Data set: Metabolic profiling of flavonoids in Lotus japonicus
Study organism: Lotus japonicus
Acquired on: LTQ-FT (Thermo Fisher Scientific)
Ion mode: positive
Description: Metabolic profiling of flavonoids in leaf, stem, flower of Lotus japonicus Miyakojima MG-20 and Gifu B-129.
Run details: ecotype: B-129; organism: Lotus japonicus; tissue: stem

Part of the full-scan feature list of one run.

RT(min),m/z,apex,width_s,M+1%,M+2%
44.50,680.312,1.1e4,10,-,-
44.52,1133.346,1.3e4,27,60,-
44.53,507.316,3.5e4,9,23,-
44.53,271.188,3.4e4,7,17,-
44.53,249.206,2.2e4,14,-,-
44.53,1128.390,1.9e4,26,66,30
44.53,216.557,1.4e4,6,-,-
44.55,547.309,1.9e4,9,-,-
44.55,405.210,8.3e3,8,-,-
44.57,866.322,1.3e4,6,-,-
44.58,1093.354,9.0e3,16,74,-
44.60,271.188,3.4e4,12,17,-
44.60,328.021,1.5e4,14,-,-
44.60,685.256,1.0e4,14,102,-
44.60,1286.575,9.4e3,13,-,-
44.61,650.269,3.3e4,12,25,-
44.61,558.267,3.0e4,12,52,-
44.61,420.526,2.8e4,9,49,-
44.61,315.899,2.6e4,10,-,-
44.61,420.530,2.3e4,6,58,-
44.61,315.646,2.3e4,11,43,-
44.61,660.027,1.7e4,21,43,-
44.61,681.258,1.5e4,13,-,-
44.61,315.896,1.3e4,11,-,-
44.61,210.434,1.2e4,5,-,-
44.61,451.254,1.2e4,9,-,-
44.61,315.396,1.1e4,10,-,-
44.61,631.774,1.1e4,8,-,-
44.61,1115.482,1.1e4,11,59,-
44.61,210.432,9.4e3,6,-,-
44.61,866.824,9.2e3,8,-,-
44.61,210.431,9.2e3,5,-,-
44.61,507.054,8.2e3,7,-,-
44.63,662.024,3.3e4,20,24,69
44.63,1407.642,2.0e4,10,70,42
44.63,473.236,1.6e4,10,-,-
44.63,1284.067,1.4e4,12,42,-
44.63,1281.059,1.3e4,11,52,-
44.63,653.278,1.2e4,12,57,-
44.63,673.272,1.2e4,11,72,-
44.63,420.870,1.2e4,12,47,-
44.63,1299.534,1.1e4,13,-,-
44.63,641.784,9.7e3,14,-,-
44.65,235.180,2.7e4,55,-,-
44.65,550.270,2.6e4,11,88,-
44.65,1099.488,1.1e4,11,44,-
44.65,1441.704,9.6e3,12,87,-
44.65,1274.582,8.7e3,10,-,-
44.66,1272.574,2.6e4,11,157,-
44.66,315.650,2.4e4,6,-,-
44.66,759.431,1.6e4,14,-,-
44.66,1274.079,1.3e4,9,-,-
44.66,420.864,1.2e4,8,45,-
44.66,923.499,1.1e4,12,38,-
44.66,1323.497,1.1e4,14,-,-
44.68,791.421,3.7e4,14,47,-
44.68,511.058,2.2e4,14,21,-
44.68,476.738,2.0e4,14,77,-
44.68,615.389,1.5e4,14,43,-
44.68,658.255,1.1e4,12,-,-
44.70,1273.578,2.8e4,9,-,-
44.70,597.379,2.1e4,12,42,-
44.70,935.463,1.4e4,12,57,-
44.70,1280.558,1.2e4,9,81,-
44.70,755.400,9.2e3,11,-,-
44.71,309.998,2.3e4,35,-,-
44.71,476.731,8.7e3,12,53,-
44.71,420.865,8.6e3,5,-,-
44.71,1294.043,8.6e3,9,-,-
44.73,308.001,2.4e4,36,-,-
44.73,627.322,2.4e4,9,24,-
44.73,650.771,2.3e4,15,-,-
44.73,649.304,2.0e4,10,22,-
44.73,730.349,1.7e4,9,-,-
44.73,773.411,1.6e4,14,-,-
44.73,380.032,1.6e4,277,-,-
44.73,1158.509,1.5e4,62,-,-
44.73,644.349,1.3e4,9,33,-
44.73,735.304,8.5e3,10,-,-
44.73,1315.501,8.5e3,15,-,-
44.76,249.206,1.7e4,7,-,-
44.81,892.397,2.2e4,11,53,14
44.86,980.375,2.7e4,10,65,13
44.86,985.330,1.7e4,9,51,-
44.86,547.309,9.0e3,12,32,-
44.92,1172.525,1.0e4,49,-,-
44.92,599.267,8.6e3,11,-,-
44.94,890.381,1.3e4,13,52,-
44.94,579.134,9.7e3,9,-,-
45.04,726.296,9.2e3,8,35,-
45.06,309.998,2.1e4,21,-,-
45.06,1273.616,1.2e4,9,63,26
45.07,943.525,2.2e4,9,56,21
45.09,498.190,1.4e4,11,31,-
45.14,621.258,1.0e4,12,-,-
45.18,549.123,8.9e3,8,-,-
45.20,1061.515,8.6e3,9,60,-
45.23,903.254,8.5e3,11,41,-
45.25,308.000,2.2e4,31,-,-
45.25,405.208,1.1e4,42,-,-
45.26,249.206,1.6e4,16,-,-
45.30,547.309,2.2e4,8,25,-
45.30,525.327,1.3e4,8,27,-
45.30,719.290,9.4e3,9,42,-
45.33,892.397,3.4e4,10,44,18
45.33,271.188,2.9e4,5,-,-
45.33,304.641,1.0e4,27,-,-
45.38,271.188,3.4e4,13,-,-
45.38,471.220,1.4e4,42,26,-
45.40,235.180,2.6e4,6,-,-
45.40,1105.577,1.8e4,13,63,20
45.41,522.254,3.4e4,9,31,-
45.41,527.210,2.1e4,7,25,-
45.41,249.206,1.6e4,9,-,-
45.45,309.997,2.2e4,9,28,-
45.46,466.265,8.4e3,42,-,-
45.51,651.302,3.5e4,9,45,-
45.51,235.180,2.6e4,13,17,-
45.55,1207.572,3.4e4,9,68,25
45.55,507.149,2.8e4,10,34,-
45.55,405.209,8.5e3,13,-,-
45.60,1091.562,1.0e4,8,69,-
45.61,957.504,2.0e4,18,61,17
45.61,791.275,1.3e4,9,43,-
45.61,527.246,1.1e4,9,-,-
45.61,826.312,8.5e3,10,50,-
45.63,249.206,1.6e4,15,-,-
45.63,311.995,8.4e3,14,-,-
45.65,890.381,1.4e4,17,-,-
45.70,304.641,1.0e4,21,-,-
45.72,541.281,9.1e3,10,-,-
45.73,309.997,2.2e4,11,-,-
45.73,308.000,2.2e4,7,-,-
45.76,1273.580,2.3e4,10,77,28
45.76,249.206,1.7e4,10,-,-
45.76,625.801,1.1e4,9,65,-
45.78,1119.557,1.5e4,16,60,-
45.82,271.188,3.2e4,33,-,-
45.82,1245.588,1.3e4,8,69,25
45.82,937.478,8.7e3,7,52,-
45.85,512.206,1.1e4,10,-,-
45.86,308.000,2.0e4,9,-,-
45.86,927.291,1.9e4,9,45,15
45.86,962.328,1.1e4,10,54,-
45.88,235.180,3.0e4,32,16,-
45.88,309.998,2.1e4,38,-,-
45.90,451.157,8.5e3,9,-,-
45.92,429.175,2.5e4,10,29,-
45.93,308.000,2.2e4,14,-,-
45.93,647.271,1.1e4,8,-,-
45.97,249.206,1.8e4,4,-,-
45.98,593.316,1.6e4,10,44,-
46.00,628.354,8.7e3,11,-,-
46.05,249.206,1.8e4,6,-,-
46.05,596.328,9.6e3,8,-,-
46.07,452.191,9.9e3,15,-,-
46.08,311.995,9.4e3,28,-,-
46.08,601.283,9.4e3,8,-,-
46.12,1140.499,1.2e4,78,-,-
46.12,1245.588,9.5e3,8,97,24
46.15,932.318,2.7e4,10,48,12
46.15,937.273,1.4e4,10,62,-
46.17,308.000,1.8e4,6,-,-
46.20,249.206,2.0e4,7,-,-
46.22,235.180,2.6e4,7,-,-
46.22,892.396,8.7e3,11,61,-
46.24,631.295,1.4e4,9,61,-
46.24,1127.487,1.0e4,78,-,-
46.25,1261.583,2.4e4,12,65,31
46.25,345.263,2.1e4,11,22,-
46.25,525.317,1.7e4,10,27,-
46.25,262.664,8.2e3,10,39,-
46.30,308.000,1.9e4,9,-,-
46.37,1126.483,1.8e4,89,-,-
46.39,980.490,1.3e4,8,46,-
46.39,730.349,9.3e3,7,-,-
46.39,985.445,8.6e3,7,48,-
46.42,304.641,1.1e4,72,29,-
46.44,308.000,2.0e4,10,-,-
46.46,271.188,3.4e4,51,-,-
46.46,235.180,2.8e4,14,-,-
46.47,249.206,1.8e4,12,-,-
46.47,527.246,1.5e4,10,27,-
46.49,487.254,1.5e4,9,26,-
46.50,1346.672,1.7e4,11,70,29
46.56,235.180,2.9e4,7,-,-
46.56,1337.635,2.1e4,9,-,-
46.56,943.525,1.4e4,12,45,-
46.57,975.515,1.6e4,10,51,24
46.60,308.000,2.4e4,7,-,-
46.60,249.206,1.9e4,8,19,-
46.60,1338.638,1.3e4,9,46,-
46.64,689.249,8.4e3,9,-,-
46.65,325.652,2.4e4,10,33,-
46.65,309.998,2.2e4,34,-,-
46.65,1105.578,2.2e4,11,51,30
46.67,713.216,1.2e4,9,38,64
46.67,325.649,1.0e4,10,-,-
46.71,685.267,2.7e4,10,27,-
46.72,1119.557,1.9e4,8,50,-
46.72,269.175,1.3e4,5,-,-
46.72,743.369,1.1e4,9,-,-
46.72,466.257,1.0e4,9,-,-
46.74,431.227,3.5e4,10,24,-
46.74,487.194,1.1e4,10,28,-
46.74,449.238,9.0e3,9,-,-
46.75,1057.510,1.1e4,8,45,-
46.75,235.610,9.6e3,9,23,-
46.75,468.211,9.0e3,8,38,-
46.75,511.251,8.7e3,9,-,-
46.79,308.000,2.4e4,11,-,-
46.86,1271.601,8.4e3,6,50,34
46.87,249.206,1.7e4,8,-,-
46.89,871.322,1.1e4,9,-,-
46.92,983.353,8.3e3,13,62,-
46.97,685.267,1.7e4,12,36,-
46.99,680.312,3.5e4,12,32,-
47.04,308.000,2.0e4,19,-,-
47.04,671.288,1.2e4,10,48,-
47.06,249.206,1.9e4,15,-,-
47.07,666.333,2.1e4,10,33,-
47.09,1119.557,1.0e4,8,54,-
47.11,235.180,2.7e4,28,-,-
47.11,309.997,2.1e4,10,-,-
47.11,377.041,8.8e3,201,-,-
47.16,730.349,3.3e4,9,31,-
47.16,735.304,2.0e4,9,36,-
47.17,713.322,3.1e4,9,28,-
47.17,363.274,1.7e4,8,21,-
47.27,249.206,1.7e4,4,-,-
47.39,911.409,2.3e4,9,47,16
47.39,906.453,2.0e4,10,41,-
47.39,889.427,1.9e4,9,45,-
47.39,727.374,1.5e4,9,47,-
47.39,906.359,1.2e4,11,40,-
47.39,304.641,1.1e4,58,-,-
47.39,1191.577,8.4e3,9,54,30
47.41,1249.619,3.1e4,12,71,29
47.46,609.267,1.7e4,123,-,-
47.46,405.208,9.5e3,44,41,-
47.48,308.000,2.2e4,24,-,-
47.48,309.998,2.2e4,16,-,-
47.49,857.343,1.6e4,9,41,-
47.51,771.400,9.0e3,11,-,-
47.52,271.188,3.3e4,36,-,-
47.52,473.272,2.5e4,10,23,-
47.52,468.317,1.9e4,9,20,-
47.52,451.290,1.4e4,10,-,-
47.56,971.353,1.2e4,10,33,-
47.61,859.392,3.1e4,9,38,-
47.61,1060.463,8.3e3,9,-,-
47.62,854.437,3.4e4,9,41,-
47.62,685.267,2.6e4,10,32,-
47.62,639.337,9.6e3,10,-,-
47.64,702.280,1.0e4,9,-,-
47.64,477.284,1.0e4,12,31,-
47.67,886.463,1.9e4,17,46,-
47.67,891.418,1.9e4,16,43,14
47.67,304.641,9.8e3,52,34,-
47.69,1066.490,1.1e4,11,53,-
47.71,996.457,1.5e4,61,-,-
47.72,235.180,3.1e4,20,19,-
47.72,308.000,2.2e4,33,-,-
47.72,561.839,1.9e4,319,-,-
47.72,249.206,1.8e4,49,12,-
47.76,309.998,2.1e4,13,-,-
47.76,1010.472,1.1e4,53,-,-
47.81,477.139,1.0e4,10,32,-
47.82,607.215,1.9e4,11,40,-
47.82,663.269,1.6e4,9,37,-
47.84,845.283,2.0e4,10,41,-
47.86,889.427,8.1e3,13,-,-
47.87,840.328,3.2e4,10,43,14
47.87,309.997,2.4e4,11,-,-
47.94,892.380,1.2e4,9,37,-
47.94,857.343,8.4e3,10,50,-
47.96,651.302,3.6e4,9,37,7
47.96,649.286,2.3e4,10,45,-
47.96,405.459,8.2e3,92,-,-
48.04,677.284,1.2e4,8,35,-
48.04,1066.490,1.1e4,8,53,-
48.08,810.893,1.2e4,539,13,-
48.09,235.180,2.9e4,27,-,-
48.12,405.458,8.4e3,11,-,-
48.14,309.998,2.2e4,21,-,-
48.16,271.188,3.2e4,29,-,-
48.16,862.427,9.9e3,9,49,-
48.18,906.453,1.5e4,11,48,15
48.18,911.409,1.2e4,10,54,-
48.18,865.251,1.0e4,12,61,-
48.19,825.259,3.1e4,10,53,13
48.19,1249.619,1.1e4,10,86,37
48.21,860.296,2.2e4,10,44,16
48.21,727.374,8.8e3,10,38,-
48.23,451.290,2.9e4,10,20,-
48.24,473.272,2.5e4,10,28,-
48.24,966.447,8.1e3,16,-,-
48.28,805.291,2.1e4,10,43,-
48.28,308.000,2.0e4,9,-,-
48.29,840.328,1.6e4,10,39,-
48.31,682.328,1.4e4,10,38,-
48.31,687.283,8.4e3,8,-,-
48.33,271.188,2.9e4,8,20,-
48.36,769.385,1.5e4,7,40,-
48.39,906.359,8.3e3,10,58,-
48.41,308.000,2.5e4,10,-,-
48.41,249.206,1.9e4,19,20,-
48.44,613.210,3.4e4,10,30,-
48.44,889.333,1.3e4,10,48,-
48.44,631.276,8.6e3,10,-,-
48.46,609.267,1.8e4,36,-,-
48.48,304.641,1.1e4,107,-,-
48.49,904.437,1.0e4,10,39,-
48.51,249.206,1.8e4,10,-,-
48.56,235.180,2.8e4,17,-,-
48.61,483.220,2.5e4,12,26,-
48.61,461.238,8.5e3,12,-,-
48.63,727.374,1.2e4,10,45,-
48.63,744.401,1.0e4,10,27,-
48.64,709.364,2.7e4,9,40,-
48.64,749.356,1.9e4,9,38,-
48.64,249.206,1.5e4,4,-,-
48.66,271.188,3.2e4,19,17,-
48.68,1191.578,2.1e4,11,-,-
48.69,1249.619,2.3e4,9,66,30
48.71,309.998,2.2e4,24,-,-
48.73,609.267,1.7e4,53,-,-
48.73,1192.581,1.3e4,11,38,-
48.73,925.515,1.1e4,10,52,-
48.78,235.180,2.5e4,6,-,-
48.78,540.612,1.9e4,196,-,-
48.79,271.188,3.3e4,35,17,-
48.83,649.286,1.0e4,12,45,-
48.83,304.642,9.5e3,18,-,-
48.85,433.113,3.0e4,14,21,-
48.85,906.359,1.8e4,10,47,11
48.86,889.333,8.7e3,10,-,-
48.88,235.180,2.7e4,5,-,-
48.88,309.997,2.0e4,9,-,-
48.91,540.947,1.6e4,46,-,-
48.95,235.180,2.6e4,5,-,-
48.97,447.128,1.4e4,12,-,-
48.98,249.206,2.2e4,21,18,-
48.98,309.997,2.0e4,6,-,-
49.03,235.180,2.7e4,4,-,-
49.05,875.353,1.9e4,10,52,-
49.08,631.276,9.7e3,14,-,-
49.10,235.180,2.6e4,23,20,-
49.10,562.341,1.3e4,318,-,-
49.12,1123.632,2.6e4,319,-,-
49.12,405.208,1.0e4,84,31,-
49.15,538.192,1.5e4,9,36,-
49.18,958.420,8.9e3,12,-,-
49.22,309.998,2.3e4,23,-,-
49.22,757.288,2.1e4,12,39,-
49.22,986.407,1.3e4,11,41,-
49.22,717.296,1.1e4,11,49,-
49.22,735.306,9.4e3,18,37,-
49.22,561.831,8.4e3,196,-,-
49.23,308.000,2.2e4,11,-,-
49.29,741.202,2.6e4,9,40,-
49.30,611.327,9.9e3,9,35,-
49.35,405.459,8.6e3,78,-,-
49.35,1075.343,8.6e3,8,56,-
49.37,554.317,2.6e4,10,29,-
49.37,655.274,2.3e4,12,-,-
49.37,308.000,2.1e4,6,-,-
49.37,559.272,1.7e4,10,32,-
49.37,405.208,9.1e3,6,24,-
49.37,519.280,8.3e3,10,-,-
49.39,537.290,1.6e4,10,31,-
49.40,1126.686,1.5e4,317,-,-
49.42,995.481,1.4e4,9,51,-
49.43,965.434,1.1e4,72,-,-
49.45,249.206,1.7e4,22,-,-
49.45,875.354,1.7e4,8,47,-
49.45,892.380,1.5e4,9,49,-
49.49,271.188,3.2e4,9,18,-
49.49,235.180,3.2e4,8,12,-
49.49,964.431,2.4e4,80,-,-
49.52,680.312,1.0e4,12,-,-
49.54,308.001,2.3e4,8,-,-
49.55,707.348,3.6e4,10,32,-
49.55,719.400,2.9e4,10,33,-
49.55,883.468,2.7e4,10,47,15
49.55,737.411,2.6e4,10,43,11
49.55,747.341,2.4e4,10,39,-
49.55,525.357,1.1e4,11,45,-
49.57,816.984,2.3e4,227,-,-
49.57,439.357,2.1e4,11,29,-
49.57,1027.511,2.1e4,11,58,21
49.57,597.379,1.7e4,9,42,-
49.57,701.390,1.2e4,8,40,-
49.57,570.737,1.2e4,6,36,-
49.57,1145.445,9.7e3,13,67,-
49.57,812.990,8.9e3,56,-,-
49.57,1332.672,8.5e3,13,116,-
49.57,1089.485,8.3e3,12,62,-
49.59,309.998,2.7e4,14,-,-
49.59,348.506,2.5e4,9,38,-
